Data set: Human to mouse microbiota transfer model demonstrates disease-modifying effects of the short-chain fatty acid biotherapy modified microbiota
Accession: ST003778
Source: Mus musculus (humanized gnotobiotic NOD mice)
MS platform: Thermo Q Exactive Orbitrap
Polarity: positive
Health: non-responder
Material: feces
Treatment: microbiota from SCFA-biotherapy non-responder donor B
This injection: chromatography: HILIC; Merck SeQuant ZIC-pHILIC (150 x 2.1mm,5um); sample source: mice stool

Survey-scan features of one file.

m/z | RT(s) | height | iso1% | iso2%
116.0839 | 518 | 1.3e6 | - | -
353.1706 | 518 | 2.4e6 | - | -
338.1835 | 518 | 1.7e6 | - | -
335.1240 | 518 | 1.6e6 | - | -
243.1178 | 518 | 1.3e6 | - | -
289.0926 | 519 | 4.6e6 | - | -
380.1550 | 519 | 1.1e6 | - | -
359.1607 | 519 | 1.1e6 | - | -
216.0983 | 520 | 2.0e6 | - | -
355.1024 | 520 | 1.0e6 | - | -
247.1103 | 520 | 1.0e6 | - | -
373.2814 | 521 | 2.5e6 | - | -
203.0921 | 521 | 2.2e6 | - | -
164.0922 | 521 | 2.2e6 | - | -
218.0487 | 521 | 2.2e6 | - | -
251.1144 | 521 | 2.1e6 | - | -
180.0749 | 521 | 1.4e6 | - | -
268.1049 | 522 | 4.8e6 | - | -
217.0822 | 522 | 1.2e6 | - | -
453.2353 | 522 | 1.1e6 | - | -
170.0925 | 523 | 2.8e6 | - | -
197.0651 | 523 | 2.7e6 | - | -
287.1436 | 523 | 2.3e6 | - | -
312.1310 | 523 | 1.5e6 | - | -
141.0662 | 524 | 2.9e6 | - | -
324.1287 | 524 | 2.9e6 | - | -
196.1082 | 524 | 1.2e6 | - | -
103.0504 | 524 | 1.2e6 | - | -
365.1363 | 524 | 1.0e6 | - | -
188.0382 | 526 | 3.3e6 | - | -
252.0985 | 526 | 2.2e6 | - | -
211.1077 | 526 | 2.1e6 | - | -
197.1291 | 526 | 1.8e6 | - | -
435.2360 | 527 | 2.0e6 | - | -
382.1135 | 527 | 1.7e6 | - | -
129.0549 | 527 | 1.3e6 | - | -
500.9256 | 527 | 1.3e6 | - | -
216.0695 | 527 | 1.3e6 | - | -
139.0393 | 527 | 1.0e6 | - | -
987.4834 | 528 | 1.4e6 | 92 | -
